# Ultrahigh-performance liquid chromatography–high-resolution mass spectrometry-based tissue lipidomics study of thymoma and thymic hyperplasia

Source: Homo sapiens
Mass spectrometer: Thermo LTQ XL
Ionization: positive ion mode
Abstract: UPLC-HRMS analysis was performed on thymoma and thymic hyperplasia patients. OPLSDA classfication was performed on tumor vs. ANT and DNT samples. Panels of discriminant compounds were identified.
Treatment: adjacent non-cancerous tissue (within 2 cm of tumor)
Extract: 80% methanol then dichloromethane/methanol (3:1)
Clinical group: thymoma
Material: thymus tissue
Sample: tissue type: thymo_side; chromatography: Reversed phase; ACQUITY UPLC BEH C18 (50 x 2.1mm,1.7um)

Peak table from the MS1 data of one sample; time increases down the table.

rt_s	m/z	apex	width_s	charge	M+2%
324	369.351	5.4e4	4	1	-
324	795.562	1.6e4	12	1	-
324	1170.744	7.2e3	7	1	-
325	774.561	1.4e4	9	1	-
325	952.741	1.3e4	30	-	-
325	860.563	7.6e3	8	1	-
325	540.496	7.3e3	13	-	-
325	586.517	5.1e3	15	-	-
326	856.581	8.9e3	12	1	-
326	771.562	6.3e3	24	-	-
326	727.572	6.2e3	13	-	-
326	829.677	5.6e3	7	1	-
327	802.594	3.6e4	15	1	30
327	978.757	2.7e4	23	1	-
327	800.577	7.6e3	14	-	-
327	792.550	6.0e3	9	1	-
329	976.742	1.4e4	34	-	-
329	558.471	1.2e4	8	1	-
329	950.725	1.1e4	14	1	-
329	1004.773	8.7e3	46	1	-
329	820.626	8.6e3	49	1	-
329	782.530	7.8e3	8	-	-
329	470.418	5.4e3	85	-	-
330	650.534	5.3e3	11	-	-
330	530.440	5.2e3	9	-	-
330	118.122	5.1e3	28	-	-
331	510.486	1.1e4	9	1	-
331	122.080	6.2e3	9	-	-
331	224.956	5.6e3	9	-	-
332	384.346	3.3e4	23	1	-
332	267.982	2.4e4	12	-	-
332	677.557	1.7e4	11	1	-
332	146.165	1.5e4	13	-	-
332	487.038	1.4e4	8	-	-
332	338.341	1.3e4	10	-	-
332	378.999	1.1e4	13	-	-
332	766.536	1.1e4	11	1	-
332	196.853	1.0e4	21	-	-
332	283.018	8.7e3	12	-	-
332	307.054	6.9e3	5	-	-
